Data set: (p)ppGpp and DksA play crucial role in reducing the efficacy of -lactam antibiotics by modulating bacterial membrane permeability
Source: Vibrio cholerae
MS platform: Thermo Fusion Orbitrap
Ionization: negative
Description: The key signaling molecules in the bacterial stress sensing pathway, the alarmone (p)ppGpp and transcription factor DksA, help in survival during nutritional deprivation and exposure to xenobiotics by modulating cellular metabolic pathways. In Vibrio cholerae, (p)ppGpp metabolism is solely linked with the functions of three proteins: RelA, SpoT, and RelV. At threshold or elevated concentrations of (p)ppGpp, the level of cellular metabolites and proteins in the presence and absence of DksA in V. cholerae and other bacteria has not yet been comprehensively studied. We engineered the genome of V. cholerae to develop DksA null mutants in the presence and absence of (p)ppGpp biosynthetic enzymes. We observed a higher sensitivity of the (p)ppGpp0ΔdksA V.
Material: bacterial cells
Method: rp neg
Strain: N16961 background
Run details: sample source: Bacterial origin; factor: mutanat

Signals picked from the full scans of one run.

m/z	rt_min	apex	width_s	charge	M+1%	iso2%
234.9544	1.91	7.8e3	14	-	-	-
297.9006	1.91	6.6e3	21	-	-	-
276.9783	1.91	6.3e3	7	-	-	-
214.9286	1.91	6.3e3	9	-	-	-
326.9608	1.91	5.8e3	7	-	-	-
345.8854	1.91	5.5e3	7	-	-	-
91.2348	1.91	4.7e3	27	-	-	-
226.9181	1.91	4.1e3	37	-	-	-
172.8302	1.91	3.4e3	11	-	-	-
91.0545	1.91	3.3e3	23	-	-	-
124.8911	1.91	2.8e3	12	-	-	-
554.1235	1.94	2.5e4	11	1	27	-
362.8755	1.94	1.2e4	76	-	-	-
312.9491	1.94	5.3e3	7	-	-	-
181.9175	1.94	4.5e3	30	-	-	-
291.8837	1.94	4.3e3	39	-	-	-
106.9435	1.94	4.1e3	23	-	-	-
258.9161	1.97	1.5e4	67	-	-	-
209.9491	1.97	1.1e4	41	-	-	-
320.8644	1.97	7.0e3	71	-	-	-
181.9376	1.97	6.3e3	78	-	-	-
237.9078	1.97	5.8e3	44	-	-	-
421.8836	1.97	5.4e3	44	-	-	-
220.8452	1.97	4.3e3	14	-	-	-
161.8757	1.97	3.9e3	19	-	-	-
149.0243	1.97	3.8e3	37	-	-	-
343.9062	1.97	3.2e3	18	-	-	-
154.9186	1.97	2.7e3	19	-	-	-
163.9413	2.00	2.1e4	67	-	-	-
224.9214	2.00	2.1e4	65	-	-	-
134.8647	2.00	2.0e4	21	-	-	-
299.9193	2.00	1.5e4	74	-	-	-
420.8413	2.00	1.3e4	53	-	-	-
146.9613	2.00	9.9e3	44	-	-	-
184.9159	2.00	8.3e3	12	-	-	-
398.0485	2.00	7.7e3	9	-	-	-
378.9186	2.00	6.2e3	37	-	-	-
394.8910	2.00	6.0e3	44	-	-	-
134.9878	2.00	5.7e3	60	-	-	-
350.8584	2.00	5.1e3	62	-	-	-
114.9897	2.00	4.7e3	12	-	-	-
329.8387	2.00	4.2e3	12	-	-	-
343.8938	2.00	3.9e3	34	-	-	-
391.8879	2.00	3.8e3	27	-	-	-
132.8677	2.03	3.3e4	25	-	-	-
180.9732	2.03	3.3e4	69	-	-	-
303.9137	2.03	3.1e4	67	-	-	-
248.9606	2.03	2.6e4	42	-	-	-
371.9011	2.03	2.3e4	44	-	-	-
242.9437	2.03	2.3e4	57	-	-	-
150.9827	2.03	1.5e4	16	-	-	-
143.9353	2.03	1.2e4	71	-	-	-
203.9366	2.03	1.2e4	58	-	-	-
316.9481	2.03	9.9e3	37	-	-	-
136.8630	2.03	9.6e3	25	-	-	-
186.9295	2.03	8.0e3	71	-	-	-
259.9338	2.03	7.1e3	44	-	-	-
223.9629	2.03	6.7e3	55	-	-	-
396.8913	2.03	5.0e3	46	-	-	-
155.0097	2.03	4.4e3	39	-	-	-
411.8813	2.03	3.9e3	25	-	-	-
232.9148	2.03	3.7e3	41	-	-	-
257.9138	2.06	3.1e4	64	-	-	-
191.9462	2.06	2.4e4	62	-	-	-
267.9995	2.06	2.3e4	7	-	-	-
188.0564	2.06	2.2e4	11	-	-	-
314.0049	2.06	1.5e4	7	-	-	-
91.0141	2.06	1.3e4	28	-	-	-
215.1038	2.06	1.3e4	16	-	-	-
330.9951	2.06	8.0e3	7	-	-	-
309.0133	2.06	6.7e3	7	-	-	-
163.9287	2.06	5.8e3	14	-	-	-
141.0556	2.06	4.1e3	16	-	-	-
507.1405	2.06	4.0e3	25	-	-	-
460.8561	2.06	3.4e3	7	-	-	-
275.0888	2.06	3.1e3	11	-	-	-
335.9879	2.09	7.3e3	12	-	-	-
373.2096	2.09	6.0e3	14	-	-	-
378.8696	2.12	1.3e4	12	-	-	-
268.9595	2.12	1.2e4	12	-	-	-
232.9885	2.15	3.4e4	12	-	-	-
251.9131	2.15	3.1e4	12	-	-	-
278.9321	2.15	3.1e4	12	-	-	-
117.0074	2.15	2.7e4	9	-	-	-
204.9935	2.15	2.7e4	12	-	-	-
206.9153	2.15	2.6e4	12	-	-	-
199.9419	2.15	2.0e4	9	-	-	-
301.8955	2.15	1.8e4	12	-	-	-
236.9783	2.15	1.8e4	9	-	-	-
364.0442	2.15	1.5e4	7	-	-	-
282.9709	2.15	1.3e4	12	-	-	-
196.9599	2.15	1.2e4	12	-	-	-
237.9156	2.15	1.1e4	9	-	-	-
116.6829	2.15	1.0e4	9	-	-	-
265.9189	2.15	9.5e3	12	-	-	-
217.9520	2.15	7.9e3	9	-	-	-
422.0878	2.15	5.2e3	27	-	-	-
200.9807	2.15	4.3e3	9	-	-	-
472.8727	2.15	3.1e3	7	-	-	-
235.9189	2.18	3.4e4	9	-	-	-
285.9623	2.18	3.1e4	7	-	-	-
318.9986	2.18	2.3e4	9	-	-	-
290.9658	2.18	2.3e4	9	-	-	-
342.0056	2.18	2.3e4	9	-	-	-
391.0197	2.18	1.9e4	7	-	-	-
272.9932	2.18	1.9e4	9	-	-	-
345.9163	2.18	1.9e4	9	-	-	-
323.9343	2.18	1.9e4	9	-	-	-
267.8983	2.18	1.6e4	9	-	-	-
294.9751	2.18	1.5e4	9	-	-	-
314.9868	2.18	1.4e4	9	-	-	-
413.0018	2.18	1.4e4	9	-	-	-
589.9568	2.18	1.4e4	7	-	-	-
372.9352	2.18	1.4e4	9	-	-	-
399.0127	2.18	1.2e4	7	-	-	-
214.9963	2.18	1.2e4	9	-	-	-
434.9835	2.18	1.0e4	7	-	-	-
180.0149	2.18	9.9e3	7	-	-	-
329.9686	2.18	9.5e3	7	-	-	-
292.9614	2.18	8.8e3	7	-	-	-
336.9717	2.18	8.4e3	7	-	-	-
208.9124	2.18	8.4e3	9	-	-	-
325.0156	2.18	8.4e3	9	-	-	-
208.9158	2.18	8.2e3	9	-	-	-
139.0011	2.18	8.1e3	11	-	-	-
452.9565	2.18	6.8e3	7	-	-	-
465.9220	2.18	6.5e3	7	-	-	-
294.9840	2.18	6.3e3	9	-	-	-
404.8852	2.18	6.0e3	9	-	-	-
189.9570	2.18	5.2e3	9	-	-	-
413.0105	2.18	5.1e3	7	-	-	-
263.9461	2.18	4.1e3	9	-	-	-
316.9838	2.18	4.0e3	7	-	-	-
617.2281	2.18	2.9e3	32	-	-	-
310.9474	2.21	2.4e4	9	-	-	-
275.8657	2.21	1.9e4	9	-	-	-
419.0187	2.21	1.8e4	7	-	-	-
184.9942	2.21	1.7e4	12	-	-	-
312.9477	2.21	1.6e4	9	-	-	-
420.9947	2.21	1.5e4	7	-	-	-
233.9344	2.21	1.4e4	12	-	-	-
239.8890	2.21	1.3e4	9	-	-	-
363.9878	2.21	1.0e4	9	-	-	-
220.9400	2.21	9.9e3	12	-	-	-
441.0006	2.21	7.7e3	9	-	-	-
347.9133	2.21	6.5e3	9	-	-	-
507.9071	2.21	6.3e3	7	-	-	-
385.9696	2.21	6.3e3	9	-	-	-
258.9475	2.21	6.1e3	7	-	-	-
217.9709	2.21	5.7e3	7	-	-	-
126.0559	2.21	4.9e3	7	-	-	-
270.9004	2.21	4.9e3	9	-	-	-
247.0395	2.21	4.3e3	9	-	-	-
338.9666	2.21	4.3e3	7	-	-	-
430.8939	2.21	4.2e3	7	-	-	-
116.9664	2.21	4.0e3	7	-	-	-
236.9189	2.21	4.0e3	7	-	-	-
329.9295	2.24	3.0e4	14	-	-	-
223.9790	2.24	2.0e4	14	-	-	-
176.9749	2.24	1.8e4	12	-	-	-
204.0337	2.24	1.2e4	16	-	-	-
283.8522	2.24	9.1e3	9	-	-	-
172.9542	2.24	9.0e3	9	-	-	-
217.9620	2.24	7.8e3	11	-	-	-
246.9774	2.24	6.8e3	12	-	-	-
325.0891	2.24	6.1e3	11	-	-	-
374.8750	2.24	6.0e3	9	-	-	-
252.9943	2.24	3.3e3	11	-	-	-
274.9763	2.26	1.8e4	7	-	-	-
282.8412	2.26	1.4e4	12	-	-	-
284.8383	2.26	9.8e3	9	-	-	-
284.9317	2.26	9.0e3	12	-	-	-
397.9167	2.26	8.4e3	12	-	-	-
144.0301	2.26	7.4e3	18	-	-	-
379.9118	2.26	7.0e3	12	-	-	-
91.2349	2.26	6.0e3	28	-	-	-
320.0851	2.26	4.6e3	11	-	-	-
216.8771	2.29	1.5e4	97	-	-	-
147.0297	2.29	1.3e4	14	-	-	-
308.0989	2.29	7.3e3	12	-	-	-
194.8557	2.29	3.7e3	7	-	-	-
161.8756	2.29	3.7e3	11	-	-	-
111.0086	2.29	2.9e3	16	-	-	-
257.9137	2.32	3.2e4	126	-	-	-
146.9232	2.32	2.9e4	34	-	-	-
245.8949	2.32	2.7e4	69	-	-	-
352.8538	2.32	2.6e4	94	-	-	-
307.8907	2.32	1.7e4	126	-	-	-
241.8991	2.32	1.3e4	71	-	-	-
148.9187	2.32	1.2e4	108	-	-	-
161.8497	2.32	1.2e4	44	-	-	-
175.0247	2.32	1.0e4	9	-	-	-
237.9304	2.32	1.0e4	87	-	-	-
275.9062	2.32	9.4e3	285	-	-	-
136.8630	2.32	9.3e3	27	-	-	-
186.9294	2.32	7.9e3	85	-	-	-
365.8838	2.32	6.6e3	127	-	-	-
157.8628	2.32	5.6e3	44	-	-	-
369.8440	2.32	4.5e3	19	-	-	-
213.8829	2.32	3.3e3	48	-	-	-
